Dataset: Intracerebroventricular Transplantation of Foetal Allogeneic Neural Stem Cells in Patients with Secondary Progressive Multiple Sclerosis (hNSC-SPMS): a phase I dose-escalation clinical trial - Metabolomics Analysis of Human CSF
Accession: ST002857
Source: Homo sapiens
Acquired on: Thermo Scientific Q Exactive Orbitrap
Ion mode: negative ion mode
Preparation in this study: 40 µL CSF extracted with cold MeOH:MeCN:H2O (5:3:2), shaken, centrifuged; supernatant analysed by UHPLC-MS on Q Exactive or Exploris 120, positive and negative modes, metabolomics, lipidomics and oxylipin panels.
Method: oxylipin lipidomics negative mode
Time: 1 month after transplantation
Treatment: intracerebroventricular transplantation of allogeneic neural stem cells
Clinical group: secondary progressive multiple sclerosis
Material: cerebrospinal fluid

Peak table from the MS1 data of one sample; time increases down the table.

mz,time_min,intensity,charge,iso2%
418.960,5.68,7.7e4,-,-
367.264,5.68,5.1e4,-,-
511.233,5.68,2.9e4,-,-
707.076,5.68,2.1e5,-,-
509.011,5.68,1.7e5,-,-
150.988,5.68,6.2e4,-,-
326.187,5.68,5.8e4,-,-
359.084,5.69,3.2e5,-,-
433.103,5.69,2.8e5,1,-
300.043,5.69,2.2e5,-,-
581.049,5.69,2.0e5,1,33
167.019,5.69,2.0e5,-,-
285.065,5.69,1.8e5,-,-
672.148,5.69,1.8e5,1,-
357.014,5.69,1.3e5,-,-
241.039,5.69,1.3e5,-,-
210.066,5.69,1.1e5,-,-
243.053,5.69,1.0e5,-,-
211.046,5.69,1.0e5,-,-
283.086,5.69,8.9e4,-,-
152.005,5.69,7.9e4,-,-
490.998,5.69,7.8e4,-,-
391.092,5.69,6.1e4,-,-
583.028,5.69,6.1e4,-,-
735.096,5.69,5.1e4,-,-
312.497,5.69,2.4e5,1,-
164.817,5.69,2.2e5,-,-
699.187,5.69,2.1e5,-,-
700.187,5.69,1.7e5,1,40
136.047,5.69,1.7e5,-,-
499.364,5.69,1.2e5,-,-
223.376,5.69,8.8e4,-,-
169.034,5.69,7.3e4,-,-
133.068,5.69,6.9e4,-,-
378.276,5.69,6.6e4,-,-
361.081,5.69,6.6e4,-,-
222.679,5.69,6.1e4,-,-
375.025,5.69,5.7e4,-,-
156.980,5.69,3.6e4,-,-
313.657,5.70,2.9e5,-,-
165.261,5.70,2.7e5,1,-
239.445,5.70,9.0e4,-,-
312.506,5.70,1.6e5,-,-
164.820,5.70,1.6e5,-,-
238.677,5.70,4.5e4,-,-
422.190,5.70,3.5e4,-,-
115.039,5.70,3.2e4,-,-
745.118,5.71,1.1e5,1,-
299.259,5.71,4.0e4,-,-
191.019,5.71,4.3e4,-,-
544.153,5.71,2.5e4,-,-
432.032,5.73,5.5e4,-,-
433.029,5.73,4.0e4,-,-
521.137,5.73,1.7e5,1,26
613.076,5.73,1.6e5,1,36
785.054,5.73,1.0e5,1,76
749.078,5.73,4.5e4,-,-
751.077,5.73,2.9e4,1,-
795.148,5.74,1.7e5,1,85
659.027,5.74,2.0e5,1,41
216.124,5.74,2.3e4,-,-
449.312,5.74,2.2e4,-,-
669.121,5.75,8.5e4,-,-
655.069,5.75,7.7e4,-,-
641.015,5.75,3.9e4,-,-
657.068,5.75,2.9e4,-,-
127.050,5.76,2.7e5,-,-
589.070,5.76,1.1e5,1,32
598.079,5.76,5.4e4,-,-
477.343,5.76,4.5e4,-,-
599.079,5.76,4.4e4,-,-
715.181,5.76,3.8e4,-,-
716.182,5.76,3.5e4,-,-
701.166,5.77,2.3e5,1,30
538.096,5.77,8.1e4,-,-
771.116,5.77,7.9e4,1,50
686.115,5.77,3.9e4,-,-
350.970,5.77,2.8e4,-,-
423.009,5.77,1.3e5,1,-
347.011,5.77,1.2e5,-,-
539.093,5.77,1.2e5,1,28
304.964,5.77,1.2e5,-,-
393.017,5.77,3.5e4,-,-
453.038,5.77,3.5e4,-,-
121.051,5.77,2.4e4,-,-
419.051,5.78,3.1e5,1,21
696.147,5.78,2.7e5,1,43
695.166,5.78,1.3e5,-,-
699.149,5.78,1.3e5,1,-
710.166,5.78,1.2e5,1,47
465.056,5.78,1.2e5,1,-
415.092,5.78,6.8e4,-,-
519.841,5.78,6.0e4,-,-
389.059,5.78,6.0e4,-,-
703.142,5.78,5.5e4,-,-
571.112,5.78,5.3e4,-,-
573.110,5.78,5.2e4,-,-
572.112,5.78,5.0e4,-,-
274.972,5.78,4.9e4,-,-
725.176,5.78,3.4e4,-,-
705.142,5.78,2.6e4,-,-
134.023,5.78,2.5e4,-,-
688.150,5.78,2.3e4,-,-
719.150,5.78,2.3e5,1,88
642.108,5.78,1.7e5,-,-
643.105,5.78,1.3e5,-,-
164.818,5.78,9.6e4,-,-
463.096,5.78,9.3e4,-,-
681.151,5.78,8.0e4,1,45
137.026,5.78,5.7e4,-,-
680.155,5.78,4.9e4,-,-
773.205,5.78,4.8e4,1,-
735.063,5.78,4.7e4,-,-
169.034,5.78,4.3e4,-,-
704.166,5.78,3.7e4,-,-
343.053,5.78,3.0e4,-,-
158.045,5.78,2.4e4,-,-
316.075,5.79,2.1e5,-,-
165.261,5.79,1.6e5,-,-
746.168,5.79,7.0e4,1,-
758.114,5.79,6.8e4,-,-
167.019,5.79,6.8e4,-,-
150.988,5.79,4.5e4,-,-
581.049,5.80,2.9e5,1,33
756.116,5.80,7.2e4,-,-
165.263,5.80,5.1e4,-,-
599.060,5.80,4.7e4,-,-
433.011,5.80,3.5e4,-,-
301.006,5.80,3.3e4,-,-
642.016,5.80,2.5e4,-,-
138.018,5.80,2.5e4,-,-
641.107,5.80,2.9e5,-,-
490.997,5.80,1.5e5,1,31
734.095,5.80,1.4e5,1,57
210.066,5.80,6.4e4,-,-
757.115,5.80,6.3e4,-,-
770.132,5.80,3.2e4,-,-
171.055,5.80,2.9e4,-,-
644.106,5.81,4.2e4,-,-
403.306,5.81,2.8e4,-,-
255.233,5.81,1.2e5,-,-
357.014,5.81,1.0e5,1,-
447.064,5.81,9.7e4,1,-
379.269,5.81,2.8e4,-,-
667.142,5.82,1.6e5,1,-
793.170,5.82,1.5e5,1,78
685.152,5.82,1.4e5,1,49
723.125,5.82,6.1e4,-,-
721.126,5.82,5.5e4,-,-
283.086,5.82,5.4e4,-,-
731.122,5.82,5.1e4,-,-
722.127,5.82,4.4e4,-,-
206.996,5.82,3.4e4,-,-
159.040,5.83,4.4e4,-,-
584.047,5.83,3.2e4,-,-
625.149,5.83,2.2e5,1,40
579.070,5.83,2.0e5,1,23
715.126,5.83,1.7e5,1,-
761.150,5.83,1.1e5,1,65
797.127,5.83,1.1e5,1,81
463.059,5.83,3.0e4,-,-
121.003,5.83,2.1e4,-,-
657.159,5.84,2.2e5,1,16
655.067,5.84,9.2e4,1,50
581.105,5.84,5.2e4,-,-
223.375,5.85,4.6e4,-,-
519.104,5.86,3.0e5,-,-
653.086,5.86,2.3e5,1,-
733.066,5.86,1.9e5,1,24
520.104,5.86,1.7e5,-,-
521.101,5.86,9.9e4,-,-
713.055,5.86,4.4e4,-,-
222.680,5.86,4.2e4,-,-
238.673,5.86,3.0e4,-,-
126.018,5.86,2.6e4,-,-
727.109,5.87,2.4e4,-,-
655.088,5.88,8.4e4,-,-
779.116,5.88,1.8e5,1,72
147.038,5.88,2.2e4,-,-
283.264,5.89,1.4e5,-,-
752.195,5.89,6.1e4,-,-
129.032,5.89,3.8e4,-,-
228.089,5.89,2.9e4,-,-
614.131,5.89,2.6e4,-,-
224.031,5.90,1.1e5,-,-
773.206,5.90,5.2e4,-,-
753.195,5.90,4.9e4,-,-
754.193,5.90,4.5e4,-,-
766.208,5.90,3.4e4,-,-
719.150,5.90,1.9e5,1,84
563.130,5.90,6.0e4,-,-
767.208,5.90,4.1e4,-,-
249.135,5.90,3.2e4,-,-
668.142,5.92,3.7e4,-,-
135.066,5.92,2.6e4,-,-
219.077,5.92,2.6e4,-,-
190.087,5.92,2.3e4,-,-
214.108,5.92,2.2e4,-,-
449.312,5.93,5.2e4,-,-
225.160,5.94,2.1e4,-,-
